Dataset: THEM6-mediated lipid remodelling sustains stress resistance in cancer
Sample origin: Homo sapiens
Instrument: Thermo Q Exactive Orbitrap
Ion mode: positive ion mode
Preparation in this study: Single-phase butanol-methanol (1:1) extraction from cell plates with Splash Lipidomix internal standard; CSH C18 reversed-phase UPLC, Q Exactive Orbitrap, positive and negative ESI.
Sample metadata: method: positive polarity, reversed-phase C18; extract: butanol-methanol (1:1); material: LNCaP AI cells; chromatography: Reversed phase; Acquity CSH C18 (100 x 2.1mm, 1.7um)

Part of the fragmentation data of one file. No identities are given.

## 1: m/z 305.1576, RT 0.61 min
305.157 (100), 287.126 (1)

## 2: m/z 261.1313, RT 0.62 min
261.131 (100)

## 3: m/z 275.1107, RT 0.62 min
275.110 (100), 171.063 (3)

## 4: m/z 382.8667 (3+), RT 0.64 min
284.889 (100), 164.930 (64), 266.879 (41), 262.907 (17), 142.948 (8), 364.855 (7), 244.896 (6)

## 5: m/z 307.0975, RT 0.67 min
307.096 (100), 121.029 (36), 213.055 (16), 208.067 (3), 51.035 (2)

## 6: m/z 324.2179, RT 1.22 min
149.024 (100), 91.367 (44), 241.654 (26), 256.930 (25), 105.743 (24), 78.263 (21), 91.758 (20), 61.486 (19), 56.700 (18), 79.776 (17)

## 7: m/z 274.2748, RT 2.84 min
274.274 (100), 91.374 (2), 68.899 (1), 111.958 (1)

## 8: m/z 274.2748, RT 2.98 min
274.274 (100), 91.368 (2), 126.694 (1), 266.916 (1), 123.013 (1)

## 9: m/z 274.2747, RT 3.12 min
274.274 (100)

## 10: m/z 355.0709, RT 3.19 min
103.075 (100), 355.070 (82), 274.901 (64), 285.010 (62), 256.890 (49), 73.047 (47), 91.058 (22), 104.079 (18), 242.825 (5), 119.070 (5), 80.099 (5), 147.993 (4), 125.921 (4)

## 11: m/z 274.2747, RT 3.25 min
274.274 (100), 243.532 (1), 168.822 (1), 86.962 (1)

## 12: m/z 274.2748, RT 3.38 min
274.274 (100), 207.506 (1), 87.895 (1), 91.049 (1)

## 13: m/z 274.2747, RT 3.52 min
274.274 (100), 91.367 (2), 74.912 (1), 74.965 (1)

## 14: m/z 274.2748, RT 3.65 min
274.274 (100), 60.916 (1)

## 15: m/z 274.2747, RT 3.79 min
274.274 (100), 200.936 (1)

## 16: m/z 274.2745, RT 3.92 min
274.274 (100), 106.087 (1)

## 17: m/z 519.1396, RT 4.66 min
299.062 (100), 167.055 (24), 149.045 (22), 344.975 (17), 281.051 (15), 415.038 (15), 239.095 (14), 73.047 (13), 402.809 (8), 359.031 (7), 341.020 (5), 171.866 (4), 249.794 (4)

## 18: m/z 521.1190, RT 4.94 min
299.062 (100), 223.064 (97), 281.052 (25), 225.042 (22), 167.056 (5), 415.039 (5), 102.128 (5), 149.045 (5), 249.133 (3)

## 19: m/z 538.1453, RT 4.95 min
223.064 (100), 299.062 (78), 281.051 (17), 297.083 (6), 503.106 (5), 225.044 (5), 358.049 (3)

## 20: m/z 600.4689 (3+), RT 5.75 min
404.847 (100), 415.253 (36), 386.838 (27), 177.112 (12), 600.470 (10), 133.086 (10), 969.817 (7), 1488.695 (7), 427.264 (6), 805.634 (6), 448.560 (6), 630.975 (6), 519.728 (6), 434.688 (6), 673.637 (6), 268.570 (5), 223.224 (5), 210.286 (4), 125.967 (4), 184.065 (4), 151.879 (3), 146.004 (3)

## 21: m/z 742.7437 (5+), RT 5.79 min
546.790 (100), 528.779 (46), 2442.762 (13), 1136.223 (10), 1178.872 (9), 591.059 (9), 561.833 (9), 639.482 (9), 365.618 (8), 694.067 (8), 694.837 (8), 750.342 (8), 440.126 (7)

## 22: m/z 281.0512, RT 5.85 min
281.052 (100), 150.027 (19), 151.028 (15), 149.024 (14), 166.802 (9)

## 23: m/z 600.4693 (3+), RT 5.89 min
404.848 (100), 415.254 (32), 386.838 (19), 133.085 (18), 177.112 (7), 425.034 (5), 502.824 (5), 380.653 (4), 409.362 (4), 176.741 (4), 246.838 (4)

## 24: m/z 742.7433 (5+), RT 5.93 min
546.787 (100), 528.781 (45), 644.774 (14), 3426.371 (13), 3543.286 (13), 3363.651 (10), 2170.711 (10), 346.147 (7), 295.168 (5)

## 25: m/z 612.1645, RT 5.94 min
355.070 (100), 299.062 (98), 223.064 (48), 297.082 (28), 281.052 (25), 225.043 (12), 371.102 (10)

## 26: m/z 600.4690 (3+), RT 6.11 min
404.848 (100), 415.253 (34), 386.838 (27), 133.085 (18), 177.112 (9), 600.473 (9), 560.061 (5), 410.940 (5), 382.866 (5), 609.534 (5), 500.299 (5), 273.582 (4), 277.800 (4), 237.622 (4), 205.957 (4), 221.137 (4), 280.177 (3)

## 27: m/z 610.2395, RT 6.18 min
299.062 (100), 415.035 (35), 355.070 (30), 281.051 (20), 359.027 (10), 223.063 (9), 149.045 (9), 339.262 (6), 73.047 (5), 84.079 (5), 239.097 (5)

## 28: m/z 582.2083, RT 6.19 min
237.079 (100), 311.098 (4)

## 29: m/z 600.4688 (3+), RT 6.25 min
404.847 (100), 415.252 (42), 386.838 (22), 133.086 (16), 177.112 (10), 1744.637 (8), 678.612 (7), 600.469 (6), 978.796 (6), 1237.136 (6), 368.827 (5), 796.923 (5), 535.600 (5), 284.889 (5), 477.132 (5), 535.507 (5), 381.797 (4), 195.752 (4), 164.930 (4), 172.888 (4), 192.320 (4), 184.918 (4)

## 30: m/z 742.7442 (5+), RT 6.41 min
546.790 (100), 528.779 (57), 644.770 (28), 3047.739 (10), 1953.403 (10), 2125.397 (9), 1696.029 (8), 626.758 (7), 301.580 (6), 305.047 (5)

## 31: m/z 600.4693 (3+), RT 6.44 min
404.848 (100), 415.253 (43), 386.838 (31), 133.086 (21), 600.470 (10), 177.112 (9), 502.825 (8), 552.412 (6), 648.388 (6), 341.927 (6), 344.741 (6), 397.749 (6), 342.690 (5), 270.588 (5), 159.013 (3)

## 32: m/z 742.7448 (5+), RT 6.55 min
546.789 (100), 528.780 (70), 644.769 (24), 465.167 (7), 955.495 (6), 438.652 (6), 683.139 (6), 367.363 (6), 379.129 (5)

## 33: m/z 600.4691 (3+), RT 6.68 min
404.848 (100), 415.255 (41), 386.839 (28), 133.086 (25), 177.112 (8), 1169.853 (6), 655.792 (5), 551.939 (5), 673.076 (5), 347.588 (4), 203.335 (4), 164.929 (3)

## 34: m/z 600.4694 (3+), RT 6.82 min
404.848 (100), 415.255 (29), 386.837 (29), 177.112 (17), 133.085 (16), 541.051 (6), 1666.193 (6), 284.887 (6), 502.817 (6), 974.192 (6), 207.573 (4), 134.538 (3), 129.775 (3), 182.215 (3)

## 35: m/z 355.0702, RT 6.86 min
103.076 (100), 355.070 (66), 285.011 (45), 256.890 (33), 73.047 (32), 274.902 (30), 91.058 (17), 104.079 (15), 142.152 (5), 311.873 (5), 206.756 (5), 186.820 (5), 173.977 (5), 59.049 (4), 56.957 (4)

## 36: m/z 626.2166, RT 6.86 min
299.062 (100), 223.064 (41), 281.051 (22), 297.082 (18), 355.069 (16), 359.027 (13), 429.089 (12), 149.046 (6), 239.096 (5), 415.038 (5), 285.009 (4), 369.123 (4), 225.044 (4)

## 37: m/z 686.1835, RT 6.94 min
355.070 (100), 299.062 (51), 223.064 (37), 429.089 (17), 371.102 (12), 281.051 (12), 297.082 (11), 73.047 (7), 285.010 (7), 359.029 (6), 225.043 (6)

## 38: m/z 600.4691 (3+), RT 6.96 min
404.848 (100), 415.253 (38), 386.836 (29), 133.085 (17), 177.112 (8), 1669.439 (6), 284.890 (6), 1029.044 (6), 846.061 (5), 636.300 (5), 431.400 (4), 310.760 (4), 299.682 (4), 196.488 (3)

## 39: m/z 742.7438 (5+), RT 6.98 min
546.790 (100), 528.779 (57), 644.765 (36), 626.756 (10), 3220.829 (8), 1594.449 (7), 1650.417 (7), 510.765 (6), 608.744 (6), 745.797 (6), 368.080 (5), 385.883 (5), 286.191 (4)

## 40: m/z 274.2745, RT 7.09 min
274.274 (100), 256.262 (1)
